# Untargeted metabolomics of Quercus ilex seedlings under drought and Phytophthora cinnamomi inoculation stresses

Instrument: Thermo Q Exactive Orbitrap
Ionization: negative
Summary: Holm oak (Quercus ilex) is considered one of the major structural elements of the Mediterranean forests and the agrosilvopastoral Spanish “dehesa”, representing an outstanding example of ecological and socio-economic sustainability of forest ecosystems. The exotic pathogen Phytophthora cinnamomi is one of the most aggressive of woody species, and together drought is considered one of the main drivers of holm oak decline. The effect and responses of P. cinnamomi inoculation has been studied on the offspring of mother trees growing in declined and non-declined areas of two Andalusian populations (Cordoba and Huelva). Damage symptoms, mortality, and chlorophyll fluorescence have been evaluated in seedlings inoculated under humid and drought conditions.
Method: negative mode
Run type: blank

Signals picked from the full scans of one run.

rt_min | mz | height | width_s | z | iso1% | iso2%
11.52 | 644.8217 | 1.5e5 | 3 | - | - | -
11.52 | 574.3224 | 1.5e5 | 3 | - | - | -
11.52 | 493.8977 | 1.5e5 | 4 | - | - | -
11.53 | 656.8841 | 1.4e6 | 137 | - | - | -
11.53 | 560.8852 | 2.4e5 | 121 | - | - | -
11.53 | 100.9299 | 1.9e5 | 6 | - | - | -
11.55 | 112.9990 | 2.0e5 | 3 | - | - | -
11.55 | 578.8462 | 1.5e5 | 2 | - | - | -
11.56 | 144.9232 | 3.8e6 | 2 | - | - | -
11.56 | 724.8712 | 9.7e5 | 120 | - | - | -
11.56 | 100.9369 | 1.8e5 | 6 | - | - | -
11.56 | 211.9178 | 1.7e5 | 20 | - | - | -
11.56 | 112.4198 | 6.5e5 | 5 | - | - | -
11.56 | 507.8748 | 1.6e5 | 31 | - | - | -
11.56 | 645.8535 | 1.5e5 | 2 | - | - | -
11.57 | 474.8667 | 1.6e5 | 13 | - | - | -
11.58 | 113.5548 | 7.5e5 | 3 | - | - | -
11.58 | 112.4208 | 7.3e5 | 3 | - | - | -
11.58 | 402.8565 | 1.5e5 | 22 | - | - | -
11.59 | 503.8728 | 1.6e5 | 9 | - | - | -
11.59 | 687.8690 | 1.6e5 | 16 | - | - | -
11.59 | 590.9013 | 1.6e5 | 42 | - | - | -
11.60 | 101.9336 | 3.1e6 | 3 | - | - | -
11.60 | 625.5523 | 2.3e5 | 1 | - | - | -
11.60 | 693.5393 | 1.9e5 | 2 | - | - | -
11.60 | 320.8890 | 1.6e5 | 8 | - | - | -
11.60 | 355.3213 | 3.2e5 | 3 | - | - | -
11.61 | 430.9276 | 7.0e5 | 147 | - | - | -
11.61 | 112.9470 | 2.7e5 | 4 | - | - | -
11.61 | 604.8705 | 1.7e5 | 83 | - | - | -
11.61 | 517.2989 | 1.6e5 | 3 | - | - | -
11.61 | 596.8539 | 1.6e5 | 3 | - | - | -
11.61 | 449.3119 | 6.7e5 | 3 | 1 | 32 | -
11.61 | 113.5566 | 2.7e5 | 3 | - | - | -
11.61 | 698.8342 | 1.9e5 | 19 | - | - | -
11.62 | 498.9152 | 4.8e5 | 120 | - | - | -
11.62 | 701.8430 | 2.3e5 | 4 | - | - | -
11.63 | 99.9256 | 1.0e6 | 74 | - | - | -
11.63 | 113.0015 | 1.7e5 | 4 | - | - | -
11.64 | 112.9985 | 1.7e5 | 4 | - | - | -
11.64 | 144.9232 | 3.7e6 | 5 | - | - | -
11.64 | 101.9336 | 3.1e6 | 3 | - | - | -
11.65 | 701.8425 | 1.6e5 | 3 | - | - | -
11.66 | 248.9729 | 2.1e5 | 3 | - | - | -
11.67 | 112.4207 | 6.4e5 | 5 | - | - | -
11.68 | 582.8797 | 2.6e6 | 139 | - | - | -
11.68 | 112.9821 | 2.3e6 | 2 | - | - | -
11.68 | 362.9403 | 1.6e6 | 162 | - | - | -
11.68 | 634.8895 | 2.7e5 | 98 | - | - | -
11.68 | 248.9730 | 2.3e5 | 3 | - | - | -
11.68 | 174.9632 | 1.6e5 | 3 | - | - | -
11.68 | 405.8829 | 1.5e5 | 10 | - | - | -
11.68 | 592.8359 | 1.5e5 | 4 | - | - | -
11.69 | 101.9336 | 3.0e6 | 2 | - | - | -
11.69 | 112.9817 | 2.5e6 | 11 | - | - | -
11.69 | 385.9381 | 7.3e5 | 141 | - | - | -
11.69 | 517.2616 | 2.3e5 | 2 | - | - | -
11.69 | 288.8868 | 1.5e5 | 3 | - | - | -
11.69 | 715.8164 | 1.6e5 | 27 | - | - | -
11.70 | 500.8635 | 1.5e5 | 14 | - | - | -
11.70 | 681.8232 | 1.9e5 | 24 | - | - | -
11.71 | 112.9817 | 2.6e6 | 6 | - | - | -
11.71 | 653.8753 | 2.0e5 | 7 | - | - | -
11.72 | 101.9336 | 3.1e6 | 5 | - | - | -
11.72 | 312.1715 | 1.6e5 | 9 | - | - | -
11.73 | 148.9495 | 1.5e5 | 9 | - | - | -
11.73 | 860.8463 | 2.9e5 | 84 | - | - | -
11.73 | 702.8765 | 1.6e5 | 27 | - | - | -
11.74 | 400.8563 | 1.9e5 | 8 | - | - | -
11.74 | 369.3366 | 3.0e5 | 2 | - | - | -
11.74 | 721.8624 | 1.6e5 | 8 | - | - | -
11.74 | 272.8757 | 1.5e5 | 18 | - | - | -
11.75 | 592.8367 | 1.6e5 | 3 | - | - | -
11.76 | 112.9930 | 4.2e5 | 3 | - | - | -
11.76 | 96.9662 | 2.3e5 | 55 | - | - | -
11.76 | 266.8819 | 1.5e5 | 12 | - | - | -
11.77 | 112.9821 | 2.1e6 | 3 | - | - | -
11.78 | 78.9589 | 2.9e6 | 14 | - | - | -
11.78 | 800.8156 | 2.0e5 | 8 | - | - | -
11.78 | 122.0244 | 1.7e5 | 15 | - | - | -
11.79 | 112.4186 | 5.1e5 | 2 | - | - | -
11.79 | 248.9731 | 2.4e5 | 5 | - | - | -
11.79 | 248.9724 | 2.4e5 | 6 | - | - | -
11.79 | 735.8366 | 2.0e5 | 24 | - | - | -
11.79 | 174.9635 | 1.7e5 | 7 | - | - | -
11.79 | 630.8474 | 1.5e5 | 5 | - | - | -
11.79 | 718.8543 | 1.2e6 | 141 | - | - | -
11.79 | 599.8621 | 2.0e5 | 11 | - | - | -
11.80 | 336.8949 | 3.9e5 | 19 | - | - | -
11.80 | 721.8622 | 2.0e5 | 4 | - | - | -
11.80 | 170.9103 | 1.9e5 | 56 | - | - | -
11.80 | 338.8928 | 2.3e5 | 37 | - | - | -
11.81 | 101.9336 | 2.9e6 | 2 | - | - | -
11.81 | 803.8245 | 1.6e5 | 10 | - | - | -
11.81 | 144.9232 | 3.6e6 | 5 | - | - | -
11.81 | 78.9589 | 3.0e6 | 3 | - | - | -
11.81 | 112.9821 | 2.8e6 | 2 | - | - | -
11.82 | 606.8477 | 1.6e5 | 19 | - | - | -
11.82 | 101.9336 | 2.8e6 | 2 | - | - | -
11.83 | 534.8584 | 1.9e5 | 5 | - | - | -
11.83 | 248.0796 | 2.1e5 | 4 | - | - | -
11.83 | 584.8835 | 1.5e5 | 15 | - | - | -
11.84 | 701.8428 | 2.0e5 | 2 | - | - | -
11.84 | 456.8619 | 1.5e5 | 42 | - | - | -
11.85 | 144.9232 | 3.4e6 | 4 | - | - | -
11.85 | 248.9732 | 2.3e5 | 3 | - | - | -
11.85 | 312.1716 | 1.7e5 | 6 | - | - | -
11.85 | 112.4206 | 6.6e5 | 3 | - | - | -
11.85 | 113.5545 | 6.5e5 | 3 | - | - | -
11.85 | 174.9636 | 1.7e5 | 5 | - | - | -
11.86 | 101.9336 | 2.7e6 | 3 | - | - | -
11.86 | 112.9721 | 3.1e5 | 11 | - | - | -
11.86 | 113.5567 | 2.5e5 | 1 | - | - | -
11.86 | 766.8215 | 2.1e5 | 16 | - | - | -
11.86 | 143.9517 | 2.1e5 | 97 | - | - | -
11.86 | 503.8727 | 1.9e5 | 14 | - | - | -
11.86 | 301.9348 | 1.5e5 | 3 | - | - | -
11.86 | 112.4214 | 4.1e5 | 2 | - | - | -
11.86 | 644.8217 | 1.5e5 | 15 | - | - | -
11.87 | 112.9812 | 2.4e6 | 6 | - | - | -
11.87 | 739.5289 | 5.2e5 | 2 | 1 | 61 | -
11.88 | 721.5701 | 9.4e5 | 3 | 1 | 57 | -
11.88 | 447.9085 | 4.6e5 | 123 | - | - | -
11.88 | 211.9177 | 2.0e5 | 43 | - | - | -
11.88 | 157.0115 | 1.5e5 | 48 | - | - | -
11.88 | 219.0507 | 1.5e5 | 7 | - | - | -
11.88 | 152.9779 | 1.5e5 | 4 | - | - | -
11.88 | 653.5831 | 9.3e5 | 2 | 1 | 48 | -
11.88 | 405.8830 | 1.5e5 | 8 | - | - | -
11.89 | 118.0296 | 1.5e5 | 36 | - | - | -
11.90 | 112.4214 | 4.1e5 | 2 | - | - | -
11.90 | 113.5538 | 5.7e5 | 2 | - | - | -
11.90 | 468.8961 | 2.8e5 | 116 | - | - | -
11.90 | 684.8607 | 1.8e5 | 4 | - | - | -
11.91 | 144.9232 | 3.1e6 | 1 | - | - | -
11.91 | 383.3525 | 6.4e5 | 2 | 1 | 29 | -
11.91 | 466.8716 | 2.1e5 | 40 | - | - | -
11.92 | 113.5559 | 6.3e5 | 2 | - | - | -
11.92 | 112.4201 | 5.9e5 | 3 | - | - | -
11.92 | 112.9472 | 2.2e5 | 5 | - | - | -
11.92 | 706.8204 | 1.5e5 | 5 | - | - | -
11.92 | 250.8937 | 1.6e5 | 16 | - | - | -
11.92 | 503.8473 | 1.5e5 | 4 | - | - | -
11.93 | 800.8156 | 1.7e5 | 9 | - | - | -
11.93 | 174.9496 | 1.5e5 | 29 | - | - | -
11.94 | 78.9589 | 3.0e6 | 4 | - | - | -
11.94 | 112.4247 | 1.9e5 | 5 | - | - | -
11.94 | 584.8135 | 1.5e5 | 4 | - | - | -
11.94 | 408.3029 | 4.7e5 | 2 | - | - | -
11.94 | 364.9371 | 2.7e5 | 71 | - | - | -
11.94 | 177.9567 | 1.5e5 | 31 | - | - | -
11.95 | 854.8297 | 4.9e5 | 85 | - | - | -
11.96 | 101.9336 | 2.5e6 | 3 | - | - | -
11.96 | 365.2359 | 2.4e5 | 6 | - | - | -
11.97 | 559.3459 | 6.8e5 | 4 | - | - | -
11.97 | 113.5552 | 5.9e5 | 2 | - | - | -
11.97 | 112.4198 | 5.8e5 | 2 | - | - | -
11.97 | 588.7952 | 1.7e5 | 4 | - | - | -
11.97 | 174.9636 | 1.6e5 | 3 | - | - | -
11.97 | 248.9730 | 2.2e5 | 4 | - | - | -
11.97 | 630.8473 | 1.7e5 | 20 | - | - | -
11.97 | 787.8449 | 1.5e5 | 11 | - | - | -
11.98 | 144.9232 | 2.8e6 | 2 | - | - | -
11.98 | 491.3589 | 2.2e6 | 4 | 1 | 35 | -
11.98 | 560.3485 | 3.0e5 | 4 | - | - | -
11.98 | 527.8788 | 1.8e5 | 35 | - | - | -
11.98 | 653.8751 | 1.5e5 | 7 | - | - | -
11.99 | 545.2781 | 2.3e5 | 3 | - | - | -
12.00 | 101.9336 | 2.5e6 | 3 | - | - | -
12.00 | 650.8671 | 1.8e6 | 138 | - | - | -
12.00 | 112.4213 | 7.1e5 | 3 | - | - | -
12.00 | 113.0255 | 2.6e5 | 3 | - | - | -
12.00 | 157.0115 | 1.7e5 | 24 | - | - | -
12.00 | 379.9211 | 5.6e5 | 143 | - | - | -
12.01 | 521.9126 | 4.5e5 | 136 | - | - | -
12.01 | 780.8255 | 4.2e5 | 84 | - | - | -
12.01 | 956.7803 | 1.9e5 | 23 | - | - | -
12.01 | 769.8311 | 1.8e5 | 2 | - | - | -
12.01 | 656.7820 | 1.5e5 | 30 | - | - | -
12.02 | 112.9399 | 2.0e5 | 84 | - | - | -
12.02 | 250.8937 | 1.8e5 | 23 | - | - | -
12.02 | 385.8872 | 1.6e5 | 35 | - | - | -
12.02 | 388.8753 | 1.5e5 | 12 | - | - | -
12.03 | 144.9232 | 2.8e6 | 3 | - | - | -
12.03 | 712.8076 | 1.8e5 | 3 | - | - | -
12.03 | 431.9293 | 1.6e5 | 28 | - | - | -
12.03 | 732.8274 | 2.1e5 | 13 | - | - | -
12.03 | 248.0796 | 1.8e5 | 11 | - | - | -
12.04 | 112.9719 | 3.7e5 | 5 | - | - | -
12.04 | 1018.7508 | 1.8e5 | 36 | - | - | -
12.04 | 803.8241 | 1.6e5 | 3 | - | - | -
12.04 | 248.9730 | 2.4e5 | 5 | - | - | -
12.04 | 534.8578 | 2.0e5 | 15 | - | - | -
12.04 | 100.9369 | 1.6e5 | 46 | - | - | -
12.05 | 698.8342 | 2.2e5 | 10 | - | - | -
12.05 | 148.9495 | 1.7e5 | 14 | - | - | -
12.06 | 248.9731 | 2.3e5 | 5 | - | - | -
12.06 | 144.9232 | 2.8e6 | 4 | - | - | -
12.06 | 571.8591 | 1.6e5 | 7 | - | - | -
12.07 | 113.5551 | 7.4e5 | 2 | - | - | -
12.07 | 112.4207 | 7.2e5 | 2 | - | - | -
12.07 | 174.9081 | 2.0e5 | 50 | - | - | -
12.07 | 219.0507 | 1.7e5 | 7 | - | - | -
12.07 | 78.9589 | 3.2e6 | 8 | - | - | -
12.07 | 786.8420 | 7.5e5 | 117 | - | - | -
12.07 | 500.8639 | 2.9e5 | 15 | - | - | -
12.07 | 266.8819 | 1.5e5 | 10 | - | - | -
12.08 | 514.8922 | 3.6e6 | 144 | - | - | -
12.08 | 317.9507 | 1.1e6 | 156 | - | - | -
12.08 | 453.9256 | 6.1e5 | 131 | - | - | -
12.08 | 112.9814 | 2.5e6 | 13 | - | - | -
12.08 | 397.3677 | 1.6e5 | 2 | - | - | -
12.09 | 792.8587 | 4.8e5 | 118 | - | - | -
12.09 | 599.8622 | 2.0e5 | 11 | - | - | -
12.09 | 174.9636 | 1.6e5 | 13 | - | - | -
12.09 | 469.8787 | 1.5e5 | 4 | - | - | -
12.09 | 687.8687 | 1.4e5 | 10 | - | - | -
12.10 | 334.8691 | 1.7e5 | 22 | - | - | -
12.10 | 916.7999 | 1.6e5 | 9 | - | - | -
12.10 | 467.8354 | 1.5e5 | 12 | - | - | -
12.10 | 888.7928 | 3.0e5 | 73 | - | - | -
12.10 | 651.8704 | 2.7e5 | 101 | - | - | -
12.11 | 144.9232 | 2.3e6 | 2 | - | - | -
12.11 | 702.8765 | 1.6e5 | 10 | - | - | -
12.11 | 122.0244 | 1.6e5 | 7 | - | - | -
12.11 | 180.9645 | 1.5e5 | 19 | - | - | -
12.12 | 160.9824 | 1.9e5 | 6 | - | - | -
12.12 | 983.8122 | 2.9e5 | 2 | - | - | -
12.13 | 112.4202 | 6.3e5 | 3 | - | - | -
12.13 | 848.8131 | 2.5e5 | 44 | - | - | -
12.13 | 454.9267 | 2.4e5 | 95 | - | - | -
12.13 | 112.9960 | 2.2e5 | 7 | - | - | -
12.13 | 510.8802 | 3.7e5 | 140 | - | - | -
12.13 | 393.8931 | 2.1e5 | 86 | - | - | -
12.13 | 114.9491 | 1.9e5 | 26 | - | - | -
12.13 | 266.9043 | 1.7e5 | 13 | - | - | -
12.13 | 800.8153 | 1.5e5 | 6 | - | - | -
12.13 | 301.9348 | 1.5e5 | 13 | - | - | -
12.14 | 534.8574 | 1.9e5 | 10 | - | - | -
12.14 | 606.8471 | 1.7e5 | 24 | - | - | -
12.14 | 96.9667 | 2.3e5 | 23 | - | - | -
12.14 | 266.8818 | 1.5e5 | 4 | - | - | -
12.14 | 206.8851 | 1.5e5 | 3 | - | - | -
12.15 | 113.5551 | 5.2e5 | 2 | - | - | -
12.15 | 113.5567 | 2.4e5 | 1 | - | - | -
12.15 | 666.8404 | 1.9e5 | 81 | - | - | -
12.15 | 177.9566 | 1.8e5 | 34 | - | - | -
12.15 | 405.8828 | 1.8e5 | 3 | - | - | -
12.15 | 112.9815 | 2.7e6 | 7 | - | - | -
12.15 | 519.4045 | 1.6e6 | 2 | 1 | 31 | -
12.15 | 473.3990 | 7.9e5 | 2 | 1 | 32 | -
12.15 | 587.3922 | 6.0e5 | 3 | 1 | 42 | -
12.15 | 509.3760 | 2.3e5 | 3 | - | - | -
12.16 | 820.8058 | 4.1e5 | 97 | - | - | -
12.16 | 633.8559 | 2.4e5 | 23 | - | - | -
12.16 | 408.8500 | 1.9e5 | 33 | - | - | -
12.16 | 573.3233 | 1.7e5 | 2 | - | - | -
12.16 | 589.9002 | 3.6e5 | 96 | - | - | -
12.16 | 766.8214 | 1.9e5 | 3 | - | - | -
12.17 | 424.9108 | 3.1e5 | 104 | - | - | -
12.17 | 588.7947 | 1.6e5 | 11 | - | - | -
12.17 | 101.9336 | 2.6e6 | 2 | - | - | -
12.17 | 681.8230 | 2.4e5 | 11 | - | - | -
12.17 | 628.8726 | 1.9e5 | 101 | - | - | -
12.17 | 524.8488 | 1.5e5 | 3 | - | - | -
12.18 | 431.9294 | 1.6e5 | 7 | - | - | -
12.18 | 990.8032 | 1.5e5 | 5 | - | - | -
12.18 | 735.8369 | 2.1e5 | 11 | - | - | -
12.18 | 113.5522 | 2.1e5 | 4 | - | - | -
12.18 | 248.9731 | 2.1e5 | 6 | - | - | -
12.18 | 670.8573 | 1.4e5 | 4 | - | - | -
12.19 | 583.8832 | 3.5e5 | 92 | - | - | -
12.19 | 644.8215 | 2.2e5 | 21 | - | - | -
12.19 | 405.3037 | 1.9e5 | 8 | - | - | -
12.19 | 138.0194 | 1.9e5 | 22 | - | - | -
12.19 | 144.9232 | 2.5e6 | 5 | - | - | -
12.19 | 951.8329 | 2.7e5 | 2 | - | - | -
12.19 | 1019.8192 | 2.1e5 | 2 | 1 | 64 | -
12.19 | 472.8679 | 2.0e5 | 80 | - | - | -
12.19 | 572.8506 | 2.0e5 | 95 | - | - | -
12.19 | 342.8596 | 1.6e5 | 11 | - | - | -
12.19 | 916.7997 | 1.6e5 | 9 | - | - | -
12.19 | 1012.7333 | 1.5e5 | 2 | - | - | -
12.20 | 645.8537 | 1.5e5 | 9 | - | - | -
12.20 | 503.8726 | 3.1e5 | 11 | - | - | -
12.20 | 386.9391 | 3.1e5 | 107 | - | - | -
12.20 | 718.8005 | 1.6e5 | 11 | - | - | -
12.21 | 538.8591 | 2.5e5 | 29 | - | - | -
12.21 | 338.8929 | 2.1e5 | 12 | - | - | -
12.21 | 584.8836 | 1.5e5 | 22 | - | - | -
12.21 | 265.9502 | 1.5e5 | 13 | - | - | -
12.22 | 664.8409 | 2.1e5 | 41 | - | - | -
12.22 | 148.9495 | 1.7e5 | 8 | - | - | -
12.22 | 469.8788 | 1.6e5 | 13 | - | - | -
12.22 | 696.8596 | 1.6e5 | 6 | - | - | -
12.23 | 110.9851 | 1.7e5 | 6 | - | - | -
12.23 | 715.8460 | 1.5e5 | 4 | - | - | -
12.23 | 392.9051 | 1.5e5 | 8 | - | - | -
12.23 | 599.8626 | 1.9e5 | 5 | - | - | -
12.24 | 401.9248 | 1.5e5 | 9 | - | - | -
12.24 | 219.0507 | 1.8e5 | 6 | - | - | -
12.25 | 749.8100 | 1.6e5 | 12 | - | - | -
12.25 | 113.5537 | 6.6e5 | 5 | - | - | -
12.25 | 112.4214 | 6.2e5 | 3 | - | - | -
12.25 | 571.8586 | 2.1e5 | 21 | - | - | -
12.25 | 766.8215 | 1.7e5 | 5 | - | - | -
12.26 | 507.8749 | 1.8e5 | 3 | - | - | -
12.26 | 588.7948 | 1.6e5 | 8 | - | - | -
12.26 | 112.9816 | 2.9e6 | 5 | - | - | -
12.26 | 144.9232 | 2.6e6 | 3 | - | - | -
12.26 | 814.7894 | 6.6e5 | 77 | - | - | -
12.26 | 112.4190 | 6.1e5 | 3 | - | - | -
12.26 | 715.8167 | 1.7e5 | 18 | - | - | -
12.27 | 492.8983 | 2.8e5 | 111 | - | - | -
12.27 | 474.8664 | 1.6e5 | 3 | - | - | -
12.27 | 459.8916 | 2.8e5 | 77 | - | - | -
12.27 | 377.8663 | 1.9e5 | 23 | - | - | -
12.27 | 411.3836 | 1.9e5 | 3 | - | - | -
12.27 | 712.8082 | 1.8e5 | 6 | - | - | -
12.27 | 630.8477 | 1.8e5 | 2 | - | - | -
12.27 | 674.7808 | 1.7e5 | 10 | - | - | -
12.28 | 101.9336 | 2.4e6 | 4 | - | - | -
12.28 | 698.8341 | 1.9e5 | 18 | - | - | -
12.28 | 266.9043 | 1.7e5 | 7 | - | - | -
12.28 | 122.0244 | 1.5e5 | 2 | - | - | -
12.29 | 656.8349 | 6.3e5 | 91 | - | - | -
12.29 | 613.8113 | 1.8e5 | 3 | - | - | -
12.29 | 684.8603 | 1.5e5 | 3 | - | - | -
12.29 | 112.9816 | 3.1e6 | 10 | - | - | -
12.30 | 522.9137 | 2.0e5 | 91 | - | - | -
12.30 | 468.8442 | 1.6e5 | 3 | - | - | -
12.30 | 507.8750 | 1.5e5 | 5 | - | - | -
12.31 | 317.8997 | 1.7e5 | 5 | - | - | -
12.31 | 540.8529 | 1.6e5 | 4 | - | - | -
12.31 | 706.8204 | 1.8e5 | 3 | - | - | -
12.31 | 246.8941 | 1.6e5 | 9 | - | - | -
12.32 | 721.8626 | 2.0e5 | 6 | - | - | -
12.32 | 714.8414 | 1.7e5 | 5 | - | - | -
12.32 | 787.8449 | 1.5e5 | 3 | - | - | -
12.32 | 78.9589 | 3.5e6 | 13 | - | - | -
12.32 | 684.8316 | 6.7e5 | 93 | - | - | -
12.32 | 653.8753 | 1.7e5 | 19 | - | - | -
12.32 | 374.8548 | 1.7e5 | 6 | - | - | -
12.33 | 112.4205 | 6.7e5 | 7 | - | - | -
12.33 | 113.5553 | 6.4e5 | 3 | - | - | -
12.33 | 250.9643 | 5.0e5 | 201 | - | - | -
12.33 | 735.8360 | 2.3e5 | 8 | - | - | -
12.33 | 400.8565 | 2.0e5 | 26 | - | - | -
12.33 | 520.8074 | 2.0e5 | 25 | - | - | -
12.33 | 467.8354 | 1.5e5 | 5 | - | - | -
12.33 | 521.8618 | 1.7e5 | 12 | - | - | -
12.33 | 702.8762 | 1.6e5 | 4 | - | - | -
12.34 | 950.7636 | 3.4e5 | 44 | - | - | -
12.34 | 248.9731 | 2.5e5 | 6 | - | - | -
12.34 | 701.8425 | 1.9e5 | 2 | - | - | -
12.34 | 174.9635 | 1.7e5 | 4 | - | - | -
12.34 | 758.7853 | 1.6e5 | 9 | - | - | -
12.34 | 164.9639 | 1.6e5 | 4 | - | - | -
12.34 | 633.8556 | 2.0e5 | 18 | - | - | -
12.34 | 126.9527 | 1.6e5 | 4 | - | - | -
12.35 | 113.5538 | 6.4e5 | 4 | - | - | -
12.35 | 504.8638 | 2.4e5 | 67 | - | - | -
12.35 | 230.9341 | 1.9e5 | 3 | - | - | -
12.36 | 301.9348 | 1.8e5 | 15 | - | - | -
12.36 | 112.9590 | 1.7e5 | 13 | - | - | -
12.36 | 334.9064 | 1.9e5 | 5 | - | - | -
12.37 | 174.9636 | 1.8e5 | 7 | - | - | -
12.37 | 456.8620 | 1.5e5 | 2 | - | - | -
12.37 | 398.8854 | 1.8e5 | 16 | - | - | -
12.37 | 146.9610 | 1.7e5 | 28 | - | - | -
12.37 | 638.8335 | 1.6e5 | 5 | - | - | -
12.37 | 442.8423 | 1.5e5 | 16 | - | - | -
12.37 | 181.9469 | 1.5e5 | 8 | - | - | -
12.37 | 430.8762 | 1.5e5 | 7 | - | - | -
12.38 | 78.9589 | 3.5e6 | 3 | - | - | -
12.38 | 112.4211 | 8.2e5 | 1 | - | - | -
12.38 | 436.8933 | 3.6e5 | 84 | - | - | -
12.38 | 804.7902 | 2.1e5 | 39 | - | - | -
12.38 | 534.8573 | 2.0e5 | 8 | - | - | -
12.38 | 641.8124 | 1.8e5 | 4 | - | - | -
12.38 | 112.9895 | 2.6e6 | 73 | - | - | -
12.38 | 640.8378 | 1.7e5 | 7 | - | - | -
12.38 | 325.9058 | 1.6e5 | 32 | - | - | -
12.38 | 613.8109 | 1.5e5 | 3 | - | - | -
12.39 | 578.7956 | 1.9e5 | 14 | - | - | -
12.39 | 498.8643 | 1.7e5 | 6 | - | - | -
12.39 | 136.8718 | 1.6e5 | 17 | - | - | -
12.39 | 388.8753 | 1.5e5 | 19 | - | - | -
12.39 | 516.8964 | 2.1e5 | 24 | - | - | -
12.39 | 520.8070 | 1.9e5 | 5 | - | - | -
12.39 | 118.0296 | 1.7e5 | 6 | - | - | -
12.39 | 652.8000 | 1.6e5 | 8 | - | - | -
12.39 | 524.8487 | 1.5e5 | 2 | - | - | -
12.40 | 138.0194 | 1.8e5 | 30 | - | - | -
12.41 | 562.8305 | 2.0e5 | 15 | - | - | -
12.42 | 1018.7510 | 1.9e5 | 17 | - | - | -
12.42 | 644.8214 | 2.5e5 | 11 | - | - | -
12.42 | 466.8711 | 2.4e5 | 38 | - | - | -
12.42 | 701.8426 | 2.0e5 | 3 | - | - | -
12.42 | 152.9779 | 1.9e5 | 21 | - | - | -
